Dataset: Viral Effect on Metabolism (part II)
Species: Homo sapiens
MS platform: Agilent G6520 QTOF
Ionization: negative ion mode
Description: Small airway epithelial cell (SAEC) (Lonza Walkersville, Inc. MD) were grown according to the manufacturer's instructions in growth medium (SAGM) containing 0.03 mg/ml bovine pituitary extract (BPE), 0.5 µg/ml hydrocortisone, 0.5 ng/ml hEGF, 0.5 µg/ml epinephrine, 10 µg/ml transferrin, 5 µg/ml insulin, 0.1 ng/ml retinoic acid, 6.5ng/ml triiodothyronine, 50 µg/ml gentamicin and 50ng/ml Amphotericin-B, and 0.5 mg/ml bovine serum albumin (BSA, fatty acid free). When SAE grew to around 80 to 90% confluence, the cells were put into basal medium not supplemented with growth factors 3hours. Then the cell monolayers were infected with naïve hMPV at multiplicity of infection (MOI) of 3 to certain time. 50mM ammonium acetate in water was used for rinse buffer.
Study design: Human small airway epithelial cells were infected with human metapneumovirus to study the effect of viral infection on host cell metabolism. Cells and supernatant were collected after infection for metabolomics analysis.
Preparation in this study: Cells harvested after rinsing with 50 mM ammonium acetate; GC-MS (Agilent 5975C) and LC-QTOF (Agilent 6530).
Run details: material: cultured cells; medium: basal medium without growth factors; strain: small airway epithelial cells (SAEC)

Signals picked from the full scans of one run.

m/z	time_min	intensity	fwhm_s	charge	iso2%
579.172	10.31	2.1e4	25	-	-
839.246	10.31	4.8e3	18	1	22
475.189	10.33	1.7e5	39	1	13
781.232	10.33	5.0e3	22	-	-
237.091	10.34	3.2e6	57	1	5
497.171	10.34	4.7e5	78	1	-
759.250	10.36	1.7e4	41	-	-
500.171	10.36	1.1e4	71	-	-
580.175	10.36	5.2e3	25	-	-
519.153	10.38	5.3e4	26	1	-
401.096	10.38	3.6e4	31	-	-
779.233	10.38	2.2e4	23	1	-
601.155	10.38	1.1e4	25	1	-
1039.314	10.38	9.6e3	21	1	34
1123.298	10.38	6.9e3	21	1	-
341.076	10.39	3.8e4	31	1	-
513.143	10.41	7.7e3	45	-	-
685.139	10.41	6.0e3	27	1	-
259.073	10.43	1.5e5	32	1	6
863.217	10.43	1.1e4	24	1	-
235.076	10.43	8.1e3	33	-	-
521.151	10.43	7.1e3	27	1	-
136.007	10.43	6.5e3	33	-	-
505.080	10.43	5.2e3	31	-	-
648.193	10.43	5.0e3	28	1	-
449.161	10.44	2.7e4	36	-	-
388.115	10.44	1.9e4	33	-	-
541.136	10.46	1.6e4	26	1	-
257.053	10.46	1.2e4	58	-	-
885.198	10.46	6.9e3	24	1	24
423.078	10.48	1.3e4	32	1	-
603.137	10.48	1.1e4	27	-	-
907.180	10.48	4.7e3	24	-	-
410.097	10.49	4.8e3	35	-	-
299.065	10.51	2.0e4	32	1	-
381.067	10.51	8.0e3	33	-	-
625.117	10.53	1.3e4	25	1	17
647.099	10.53	8.2e3	26	1	18
447.039	10.53	6.7e3	31	1	-
507.062	10.53	5.9e3	30	1	-
450.164	10.54	6.7e3	35	-	-
425.061	10.54	4.5e3	33	-	-
365.037	10.56	2.0e4	22	-	-
863.492	10.58	4.5e3	28	1	-
405.029	10.59	1.1e4	17	1	-
471.001	10.61	6.4e3	19	-	-
405.177	10.63	8.8e3	14	1	11
210.039	10.64	6.2e3	44	-	-
305.025	10.66	6.0e3	89	-	-
427.159	10.66	6.0e3	15	1	-
547.211	10.66	4.4e3	30	1	-
141.017	10.68	1.2e5	132	-	-
129.039	10.68	1.1e4	42	1	-
181.008	10.69	8.1e3	90	-	-
223.020	10.71	6.1e3	100	-	-
146.101	10.73	8.7e3	54	-	-
333.065	10.73	5.6e3	35	-	-
128.035	10.74	1.8e5	43	-	-
309.103	10.74	5.5e3	41	-	-
227.101	10.76	2.8e4	45	1	-
150.017	10.76	1.2e4	26	-	-
462.991	10.76	4.7e3	30	-	-
145.098	10.78	1.1e5	51	-	-
167.080	10.78	1.1e4	38	-	-
185.091	10.78	1.0e4	44	1	-
313.185	10.78	8.4e3	24	-	-
357.027	10.78	7.7e3	34	-	-
142.020	10.78	6.1e3	115	-	-
251.063	10.78	5.4e3	43	-	-
340.106	10.79	1.4e4	22	-	-
267.093	10.79	8.5e3	34	1	-
291.057	10.81	6.9e3	35	-	-
263.068	10.81	4.9e3	55	-	-
203.057	10.83	4.3e3	42	-	-
345.012	10.84	4.9e3	42	-	-
352.944	10.84	4.4e3	44	-	-
400.867	10.86	4.4e3	38	-	-
246.981	10.89	1.4e4	60	-	-
122.968	10.89	5.6e3	56	-	-
270.942	10.91	6.1e3	51	-	-
204.970	10.93	6.6e3	63	-	-
228.931	10.93	6.2e3	43	-	-
116.965	10.93	5.4e3	151	-	-
328.984	10.94	8.3e3	54	-	-
334.895	10.96	4.6e3	32	-	-
188.939	10.98	1.9e4	51	-	-
294.903	10.99	8.6e3	40	-	-
286.972	11.01	6.0e3	50	-	-
59.015	11.03	3.1e4	154	-	-
176.983	11.08	1.5e4	129	-	-
198.965	11.08	5.7e3	66	-	-
289.073	11.18	4.4e3	126	-	-
357.171	11.31	5.3e3	72	-	-
262.954	11.49	5.1e3	71	-	-
156.991	11.94	1.0e4	72	-	-
135.030	12.01	6.9e3	19	-	-
177.040	12.39	6.4e3	170	-	-
195.051	12.44	7.5e3	16	1	-
489.281	12.49	5.5e3	81	-	-
247.044	12.53	1.2e4	130	1	-
249.034	12.54	6.2e3	68	-	-
511.323	12.54	4.8e3	61	-	-
172.958	12.56	1.7e4	118	-	-
487.282	12.56	7.5e3	73	1	-
982.994	12.61	2.8e4	4	1	-
1033.987	12.61	1.4e4	4	1	-
955.973	12.61	9.2e3	4	-	-
154.947	12.61	8.2e3	108	-	-
1176.235	12.61	6.4e3	4	1	-
253.218	12.61	4.4e3	5	-	-
188.939	12.71	7.9e3	27	-	-
204.913	12.74	1.3e4	27	-	-
333.059	12.74	4.9e3	12	-	-
138.942	12.78	9.5e3	28	-	-
220.887	12.79	8.2e3	27	-	-
433.295	12.88	1.9e4	80	-	-
233.046	12.89	5.2e3	33	-	-
253.020	12.89	4.7e3	124	-	-
285.046	12.89	4.6e3	147	-	-
416.268	12.91	7.3e3	125	-	-
459.310	12.91	5.3e3	101	-	-
122.968	12.94	7.7e3	28	-	-
390.253	12.98	4.6e3	92	-	-
154.012	13.03	1.2e4	8	-	-
169.986	13.03	5.6e3	8	-	-
132.030	13.06	3.8e4	10	1	-
317.039	13.09	4.9e3	7	-	-
301.065	13.11	9.0e3	7	1	-
353.035	13.14	2.8e4	11	1	10
390.991	13.14	8.2e3	11	1	-
146.046	13.16	6.6e5	11	1	1
315.080	13.16	8.3e4	10	1	-
128.035	13.16	7.0e4	11	1	1
168.028	13.16	6.6e4	14	1	1
375.017	13.16	1.5e4	12	1	-
369.009	13.16	7.5e3	11	1	19
102.056	13.16	7.0e3	12	-	-
331.054	13.18	4.1e4	10	1	9
184.002	13.18	3.1e4	14	1	9
337.062	13.18	2.5e4	11	1	-
359.044	13.18	1.0e4	11	1	-
544.052	13.18	5.7e3	10	1	-
853.118	13.18	4.5e3	11	1	18
831.136	13.19	1.2e4	10	1	11
847.109	13.19	6.8e3	10	1	17
869.091	13.19	4.8e3	11	1	20
540.052	13.21	4.8e4	13	1	5
662.100	13.21	3.8e4	12	1	7
208.020	13.24	7.3e3	17	-	-
223.994	13.24	6.9e3	17	-	-
562.033	13.26	8.3e3	14	1	-
578.008	13.28	5.2e3	16	1	15
160.062	13.29	4.6e3	10	-	-
447.273	13.39	4.6e3	88	-	-
249.022	13.41	4.5e3	16	-	-
247.049	13.44	5.9e3	25	-	-
487.282	13.44	4.8e3	82	-	-
168.037	13.48	5.7e3	12	-	-
96.970	13.51	5.0e3	13	-	-
182.059	13.51	4.8e3	14	-	-
122.969	13.66	8.1e3	81	-	-
416.269	13.66	7.0e3	81	-	-
588.954	13.71	4.3e3	11	1	-
188.939	13.74	5.4e3	79	-	-
138.942	13.81	9.5e3	82	-	-
275.123	13.91	1.1e4	12	1	8
247.051	13.93	6.7e3	60	-	-
249.024	13.93	5.5e3	34	-	-
204.913	13.98	1.0e4	77	-	-
274.103	13.99	5.0e3	12	-	-
220.888	14.04	6.2e3	76	-	-
175.043	14.18	1.2e5	177	-	-
253.021	14.23	6.5e3	80	1	-
459.310	14.23	5.1e3	82	-	-
249.028	14.23	5.0e3	14	-	-
176.045	14.38	1.5e4	176	-	-
249.025	14.39	4.7e3	9	-	-
285.046	14.44	5.9e3	81	-	-
381.987	14.63	5.4e3	19	-	-
228.098	14.66	7.9e3	16	1	-
344.032	14.68	5.7e4	17	1	13
272.089	14.68	5.0e4	14	1	-
651.114	14.68	2.7e4	12	1	22
657.122	14.68	1.5e4	14	1	17
143.046	14.68	1.3e4	14	1	-
128.035	14.68	9.3e3	15	-	-
306.076	14.69	1.3e6	14	1	6
328.058	14.69	1.1e5	17	1	7
635.140	14.69	5.4e4	12	1	15
254.077	14.69	7.4e3	16	-	-
695.078	14.69	6.7e3	15	1	22
260.089	14.69	5.0e3	15	-	-
160.007	14.69	4.7e3	15	-	-
673.095	14.71	1.4e4	14	1	25
288.066	14.71	6.9e3	14	-	-
387.995	14.71	4.4e3	24	-	-
177.038	14.73	7.3e3	13	-	-
366.014	14.74	1.6e4	21	1	-
350.040	14.74	1.5e4	21	-	-
248.974	14.88	1.8e4	32	-	-
